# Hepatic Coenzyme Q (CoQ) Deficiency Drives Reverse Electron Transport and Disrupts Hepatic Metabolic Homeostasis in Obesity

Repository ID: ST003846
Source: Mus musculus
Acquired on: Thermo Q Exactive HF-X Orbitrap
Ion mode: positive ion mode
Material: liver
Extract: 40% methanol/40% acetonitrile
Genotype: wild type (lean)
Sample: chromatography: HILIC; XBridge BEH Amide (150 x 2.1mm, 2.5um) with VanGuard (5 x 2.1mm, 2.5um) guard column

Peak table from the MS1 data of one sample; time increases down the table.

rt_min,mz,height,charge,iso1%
5.90,570.782,1.7e5,-,-
5.90,650.787,1.7e5,-,-
5.90,552.810,1.5e5,-,-
5.90,686.838,1.4e5,-,-
5.90,194.905,1.4e5,-,-
5.90,488.836,1.3e5,-,-
5.90,180.872,1.3e5,-,-
5.90,274.852,1.2e5,-,-
5.90,179.982,1.1e5,-,-
5.90,748.764,9.3e4,-,-
5.90,594.878,8.8e4,-,-
5.90,590.859,8.6e4,-,-
5.90,137.936,7.6e4,-,-
5.90,652.785,7.5e4,-,-
5.90,572.886,6.1e4,-,-
5.90,472.786,6.1e4,-,-
5.90,77.927,5.7e4,-,-
5.90,554.807,4.9e4,-,-
5.90,670.864,4.5e4,-,-
5.90,376.826,4.1e4,-,-
5.90,418.894,4.0e4,-,-
5.90,79.990,3.8e4,-,-
5.90,428.796,3.8e4,-,-
5.90,220.902,3.0e4,-,-
5.90,166.951,2.7e4,-,-
5.90,474.784,2.6e4,-,-
5.92,330.819,1.1e5,-,-
5.92,453.210,1.0e5,1,25
5.92,333.890,5.6e4,-,-
5.92,278.952,5.1e4,-,-
5.92,692.855,4.2e4,-,-
5.92,411.182,3.8e4,-,-
5.92,596.876,3.1e4,-,-
5.92,652.766,2.5e4,-,-
5.95,182.888,1.6e5,-,-
5.95,366.161,1.5e5,-,-
5.95,358.853,7.2e4,-,-
5.95,312.902,5.9e4,-,-
5.95,313.900,4.6e4,-,-
5.95,536.836,4.0e4,-,-
5.95,448.873,4.0e4,-,-
5.95,298.922,3.1e4,-,-
5.97,350.896,2.0e5,-,-
5.97,323.129,1.7e5,-,-
5.97,252.919,1.5e5,-,-
5.97,351.099,1.1e5,-,-
5.97,156.042,1.1e5,-,-
5.97,214.963,8.5e4,-,-
5.97,375.099,7.8e4,-,-
5.97,410.187,6.8e4,-,-
5.97,438.859,6.2e4,-,-
5.97,442.962,5.6e4,-,-
5.97,334.865,5.4e4,-,-
5.97,400.922,5.4e4,-,-
5.97,281.090,5.3e4,-,-
5.97,416.868,5.3e4,-,-
5.97,314.787,5.0e4,-,-
5.97,396.791,4.2e4,-,-
5.97,476.908,2.7e4,-,-
5.97,441.261,2.3e4,-,-
5.99,162.900,2.3e5,-,-
5.99,334.922,1.3e5,-,-
5.99,165.967,1.2e5,-,-
5.99,114.032,9.1e4,-,-
5.99,258.936,9.0e4,-,-
5.99,298.814,8.9e4,-,-
5.99,354.941,7.5e4,-,-
5.99,318.891,5.7e4,-,-
5.99,216.868,5.3e4,-,-
5.99,236.888,5.2e4,-,-
5.99,458.936,4.9e4,-,-
5.99,154.942,4.8e4,-,-
5.99,201.933,3.7e4,-,-
5.99,303.160,3.5e4,-,-
5.99,292.854,3.2e4,-,-
6.01,78.956,1.9e5,-,-
6.01,269.966,1.6e5,-,-
6.01,267.968,1.6e5,-,-
6.01,360.959,1.5e5,-,-
6.01,284.972,1.2e5,-,-
6.01,282.840,8.3e4,-,-
6.01,138.993,7.0e4,-,-
6.01,203.035,6.6e4,-,-
6.01,149.993,4.0e4,-,-
6.01,436.945,3.5e4,-,-
6.01,122.980,3.2e4,-,-
6.01,358.883,2.3e4,-,-
6.01,358.826,2.0e4,-,-
6.01,182.025,1.9e4,-,-
6.04,236.945,8.1e4,-,-
6.04,266.866,6.8e4,-,-
6.04,176.023,6.0e4,-,-
6.04,200.894,4.8e4,-,-
6.04,188.023,3.8e4,-,-
6.04,134.019,3.0e4,-,-
6.04,98.058,2.9e4,-,-
6.04,400.894,2.9e4,-,-
6.04,195.018,2.6e4,-,-
6.06,165.051,2.0e5,1,14
6.06,177.007,1.7e5,-,-
